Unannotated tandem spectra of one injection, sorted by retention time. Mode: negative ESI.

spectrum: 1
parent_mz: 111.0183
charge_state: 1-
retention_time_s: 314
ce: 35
mz: [56.7711, 59.1240, 62.1883, 104.5164, 111.0182]
intensity: [11.2, 11.9, 13.5, 12.2, 100.0]

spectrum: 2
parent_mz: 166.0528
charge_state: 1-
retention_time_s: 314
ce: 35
mz: [68.9942, 79.9557, 80.9637, 166.0527]
intensity: [6.2, 36.5, 3.2, 100.0]

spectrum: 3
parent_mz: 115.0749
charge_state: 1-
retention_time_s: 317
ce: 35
mz: [59.9839, 68.9942, 69.0791, 71.0123, 71.0487, 72.0437, 74.0231, 115.0749]
intensity: [5.6, 13.3, 4.7, 100.0, 16.6, 7.4, 26.9, 53.8]

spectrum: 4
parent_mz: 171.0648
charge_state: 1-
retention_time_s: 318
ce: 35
mz: [58.0283, 87.0548, 111.0077, 111.0800, 114.0181, 129.0905, 130.0495, 154.9460, 155.0447, 155.9457]
intensity: [6.8, 7.9, 6.0, 5.7, 5.9, 15.3, 11.7, 100.0, 12.3, 13.0]

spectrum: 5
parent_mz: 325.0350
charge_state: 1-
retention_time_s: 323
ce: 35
mz: [124.9897]
intensity: [100.0]

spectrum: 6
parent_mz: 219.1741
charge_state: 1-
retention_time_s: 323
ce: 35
mz: [219.0893, 219.1397, 219.1742, 219.2116, 219.2173, 219.2467]
intensity: [1.4, 0.7, 100.0, 0.7, 1.0, 0.7]

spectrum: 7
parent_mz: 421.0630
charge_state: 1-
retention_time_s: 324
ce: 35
mz: [62.9626, 199.0362]
intensity: [17.1, 100.0]

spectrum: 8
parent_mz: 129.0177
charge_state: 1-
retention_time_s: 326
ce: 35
mz: [57.0331, 58.9924, 67.0174, 68.0210, 68.9942, 71.0124, 85.0278, 129.0180]
intensity: [40.5, 43.7, 100.0, 4.3, 36.8, 5.7, 18.6, 8.8]

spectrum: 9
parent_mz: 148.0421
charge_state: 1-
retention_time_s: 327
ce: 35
mz: [53.9896, 71.0124, 74.0229, 89.0228, 114.0247]
intensity: [13.6, 14.4, 10.9, 100.0, 12.8]

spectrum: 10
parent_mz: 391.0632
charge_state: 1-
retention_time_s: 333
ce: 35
mz: [57.0331, 85.0279, 129.0177, 191.0182, 199.0362]
intensity: [6.2, 13.5, 100.0, 14.1, 15.7]

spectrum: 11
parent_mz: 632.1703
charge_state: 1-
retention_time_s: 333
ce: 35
mz: [199.0362, 498.1476, 511.1568, 525.1725, 526.1792, 558.1705, 602.1592]
intensity: [53.5, 4.4, 100.0, 12.8, 22.1, 4.7, 21.3]

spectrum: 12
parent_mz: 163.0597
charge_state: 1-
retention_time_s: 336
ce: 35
mz: [59.0123, 71.0123, 73.0279, 83.0122, 85.0279, 89.0228, 101.0228, 113.0228, 131.0333, 163.0596]
intensity: [12.0, 28.8, 8.8, 13.9, 16.7, 6.5, 100.0, 35.2, 9.9, 53.4]

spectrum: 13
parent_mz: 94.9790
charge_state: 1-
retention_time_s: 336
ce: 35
mz: [76.9685, 94.9790]
intensity: [100.0, 46.7]

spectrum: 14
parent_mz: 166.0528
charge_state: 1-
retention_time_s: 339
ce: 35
mz: [68.9942, 79.9557, 80.9635, 166.0527]
intensity: [6.7, 35.6, 3.2, 100.0]

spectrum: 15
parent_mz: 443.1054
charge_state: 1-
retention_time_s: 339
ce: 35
mz: [62.9626, 199.0363]
intensity: [17.2, 100.0]

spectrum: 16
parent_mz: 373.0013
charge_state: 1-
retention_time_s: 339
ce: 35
mz: [62.9626, 80.9730, 129.0176, 198.9530, 199.0362]
intensity: [20.8, 4.7, 6.1, 8.2, 100.0]

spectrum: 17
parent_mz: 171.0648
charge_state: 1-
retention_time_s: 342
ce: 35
mz: [58.0284, 70.0281, 96.0073, 111.0547, 114.0181, 131.0446, 154.9459, 155.0448, 155.9451]
intensity: [13.0, 8.0, 9.0, 9.9, 9.5, 6.5, 100.0, 28.6, 9.2]

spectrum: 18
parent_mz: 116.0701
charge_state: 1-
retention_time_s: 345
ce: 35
mz: [57.0863, 60.9916, 73.0281, 116.0701]
intensity: [0.5, 1.6, 0.7, 100.0]

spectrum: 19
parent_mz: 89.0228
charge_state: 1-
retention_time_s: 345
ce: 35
mz: [69.9558, 71.0123, 73.0097, 76.9453, 87.0071, 89.0228]
intensity: [0.9, 3.3, 1.5, 1.1, 2.8, 100.0]

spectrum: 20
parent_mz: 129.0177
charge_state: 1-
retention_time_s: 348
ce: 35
mz: [87.0437, 88.0388]
intensity: [4.6, 100.0]

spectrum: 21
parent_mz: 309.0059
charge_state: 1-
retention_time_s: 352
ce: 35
mz: [86.0230, 114.0545, 157.0969, 192.9947, 221.0261, 236.9847, 239.0370, 254.9952, 265.0162, 309.0060]
intensity: [7.6, 10.7, 23.4, 27.2, 12.1, 8.7, 4.9, 8.8, 99.7, 100.0]

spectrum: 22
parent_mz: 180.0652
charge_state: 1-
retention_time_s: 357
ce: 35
mz: [72.0076, 93.0330, 119.0487, 163.0385, 180.0652]
intensity: [29.6, 24.3, 62.3, 100.0, 97.9]

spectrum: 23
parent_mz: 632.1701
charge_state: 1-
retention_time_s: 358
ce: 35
mz: [496.1357, 498.1501, 511.1567, 525.1716, 526.1794, 558.1732, 602.1600]
intensity: [4.7, 4.8, 100.0, 14.5, 18.6, 4.9, 21.6]

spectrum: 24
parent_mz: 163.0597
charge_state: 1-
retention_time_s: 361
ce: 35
mz: [59.0125, 71.0123, 73.0282, 83.0124, 85.0278, 89.0233, 96.9647, 101.0228, 113.0230, 163.0596]
intensity: [8.5, 50.8, 8.4, 12.5, 23.1, 9.9, 11.6, 100.0, 37.3, 59.4]

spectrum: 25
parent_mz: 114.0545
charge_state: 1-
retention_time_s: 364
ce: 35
mz: [66.0333, 71.0124, 86.0230, 114.0545]
intensity: [1.7, 2.4, 0.8, 100.0]

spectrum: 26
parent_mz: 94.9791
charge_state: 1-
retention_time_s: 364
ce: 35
mz: [76.9685, 94.9790]
intensity: [100.0, 47.2]

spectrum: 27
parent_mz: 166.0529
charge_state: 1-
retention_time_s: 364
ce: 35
mz: [68.9942, 79.9557, 80.9636, 166.0528]
intensity: [6.8, 35.8, 2.8, 100.0]

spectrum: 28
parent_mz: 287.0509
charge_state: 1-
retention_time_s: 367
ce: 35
mz: [111.0184, 135.0280, 232.9237, 253.2809]
intensity: [100.0, 8.2, 8.2, 6.5]

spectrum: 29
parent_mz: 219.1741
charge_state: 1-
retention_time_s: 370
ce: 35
mz: [60.9916, 99.0435, 219.1742]
intensity: [2.4, 0.6, 100.0]

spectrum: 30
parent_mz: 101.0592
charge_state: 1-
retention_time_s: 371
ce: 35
mz: [56.9943, 60.9916, 99.0410, 101.0592]
intensity: [95.4, 52.6, 4.3, 100.0]

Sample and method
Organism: Mus musculus
Instrument: Thermo Q Exactive Orbitrap
Time: embryonic day 10
Material: maternal serum
Genotype: wild type dam
Treatment: 13C-glucose infusion of dam for 3 hours
Health: normal pregnancy (euglycemic)
Sample: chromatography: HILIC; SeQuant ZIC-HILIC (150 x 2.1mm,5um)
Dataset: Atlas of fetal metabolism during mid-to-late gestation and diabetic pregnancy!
